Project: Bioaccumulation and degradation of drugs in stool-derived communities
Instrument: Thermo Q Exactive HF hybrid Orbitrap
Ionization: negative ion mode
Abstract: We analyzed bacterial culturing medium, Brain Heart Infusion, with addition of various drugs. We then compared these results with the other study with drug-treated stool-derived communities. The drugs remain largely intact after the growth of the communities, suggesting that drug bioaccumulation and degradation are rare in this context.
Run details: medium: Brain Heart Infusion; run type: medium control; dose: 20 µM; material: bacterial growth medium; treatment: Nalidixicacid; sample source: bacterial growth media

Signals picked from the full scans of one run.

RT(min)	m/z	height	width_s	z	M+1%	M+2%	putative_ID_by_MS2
1.81	194.103	1.2e7	3	1	7	1
1.81	89.024	1.6e6	2	-	-	-
1.82	190.928	2.1e6	9	-	-	-
1.83	187.072	2.4e6	4	1	9	-	C7H11N2O4-
1.83	113.035	2.0e6	2	1	4	-
1.85	161.045	1.4e7	2	1	7	1	Meglutol, C6H10O5 [M-H]-
1.87	112.985	1.0e7	5	-	-	-
1.88	75.008	2.8e6	9	-	-	-
1.88	600.250	1.7e6	8	1	32	7
1.89	291.099	3.1e6	2	1	18	-	C14H15N2O5-
1.90	275.104	1.3e7	3	1	14	2
1.90	152.057	1.7e6	3	1	8	-
1.90	312.157	4.7e6	3	1	15	2	C14H22N3O5-
1.90	503.215	3.8e6	3	1	26	5
1.90	290.115	3.2e6	3	1	14	-	C14H16N3O4-
1.90	338.172	1.8e6	6	1	14	-
1.91	540.268	1.7e6	3	1	26	-
1.93	151.025	5.2e7	3	1	5	-
1.93	379.137	1.0e7	3	1	16	2
1.93	277.156	2.3e6	4	1	17	-
1.93	227.104	9.4e7	4	1	11	1	C10H15N2O4-
1.93	455.215	2.9e7	3	1	23	4	C20H31N4O8-
1.93	183.113	2.0e6	4	1	12	-	C9H15N2O2-
1.94	341.097	8.3e6	4	1	14	2
1.94	290.100	2.0e6	5	-	-	-
1.95	314.115	1.1e7	3	-	-	-
1.95	542.226	3.7e6	3	1	22	5
1.95	130.087	2.2e6	6	-	-	-
1.95	407.167	2.6e6	4	1	19	3
1.95	244.083	1.7e6	8	1	13	-	C10H14NO6-
1.98	75.008	1.8e6	2	-	-	-
1.98	133.050	4.1e6	6	-	-	-
1.98	374.209	1.9e6	6	1	22	-
1.99	342.240	3.1e6	3	1	19	2
2.00	249.136	1.9e7	3	1	12	1	C12H17N4O2-
2.00	295.141	3.3e6	3	1	14	-
2.00	494.262	1.3e7	3	1	24	4
2.00	112.985	1.2e7	5	-	-	-
2.00	293.049	4.5e6	6	1	11	-
2.00	91.003	4.3e6	20	-	-	-
2.00	179.056	3.4e6	6	1	7	-
2.00	89.024	1.7e6	3	1	4	-
2.01	215.033	2.4e6	6	1	7	33
2.01	316.123	2.3e6	6	-	-	-
2.03	185.045	6.4e6	4	1	10	-
2.03	243.171	4.4e7	3	1	13	1
2.03	315.120	1.6e7	6	-	-	-
2.03	423.235	3.4e6	3	1	20	4
2.03	170.057	2.2e6	5	1	6	-	C6H8N3O3-
2.03	487.350	1.7e6	2	1	27	-
2.04	112.985	1.1e7	9	-	-	-
2.04	471.262	2.6e6	2	1	26	-
2.04	130.087	2.2e6	9	-	-	-
2.05	174.077	3.0e6	5	1	8	-	C7H12NO4-
2.05	263.140	1.7e6	3	1	14	-
2.07	224.866	6.8e6	2	-	-	-
2.08	206.997	4.3e6	3	1	6	4	C6H7O6S-
2.10	259.076	1.3e7	3	1	11	4	C10H15N2O4S-
2.10	277.156	6.7e6	2	1	16	2	C15H21N2O3-
2.10	328.224	1.6e6	4	1	19	-	C16H30N3O4-
2.10	503.288	2.9e6	3	1	30	5
2.11	425.277	3.8e6	3	1	24	4
2.11	144.029	2.9e6	2	1	7	-
2.11	261.128	2.1e6	3	1	18	5
2.12	233.104	5.1e7	3	1	12	1	C11H13N4O2-
2.12	267.074	6.3e6	3	1	10	-
2.12	184.072	1.7e6	3	1	8	-	C7H10N3O3-
2.12	228.099	1.7e6	3	1	11	-
2.12	405.224	1.6e6	3	1	18	-
2.12	235.120	2.5e6	2	1	12	-
2.14	268.178	3.0e6	3	1	13	-
2.15	190.072	2.7e6	3	1	7	-	C7H12NO5-
2.16	279.110	9.3e6	2	1	13	1
2.16	347.098	2.0e6	2	1	14	-	C13H16N4NaO6-
2.17	269.081	4.0e6	3	1	11	29
2.17	489.272	9.7e6	3	1	25	5
2.17	229.098	2.2e6	2	-	-	-	C13H13N2O2-
2.17	314.209	2.1e6	4	1	18	-	C15H28N3O4-
2.17	130.087	2.0e6	10	-	-	-
2.18	91.003	4.4e6	5	-	-	-
2.18	525.249	2.1e6	2	1	27	33
2.19	255.822	4.3e6	2	-	-	-
2.19	201.802	1.8e6	3	-	-	-
2.19	197.808	1.8e7	3	1	2	44
2.19	195.811	1.5e7	3	1	2	-
2.19	150.041	1.1e7	2	1	6	-
2.19	257.819	4.4e6	2	-	-	-
2.20	395.194	5.8e7	2	1	18	3	C18H27N4O6-
2.20	431.170	9.9e6	2	1	19	31
2.20	186.018	3.7e6	2	1	6	36
2.20	412.128	3.3e6	2	1	17	28
2.20	376.152	1.8e6	2	1	22	-
2.21	162.838	5.8e7	5	1	2	33
2.21	160.841	5.7e7	3	-	-	-
2.21	334.118	2.0e7	3	1	13	32
2.21	265.133	1.8e7	3	1	12	33	C11H22ClN2O3-
2.21	298.141	1.4e7	3	1	13	2
2.21	187.037	6.1e6	3	1	6	39
2.21	556.314	3.7e6	2	1	22	-
2.21	158.846	3.4e6	3	-	-	-
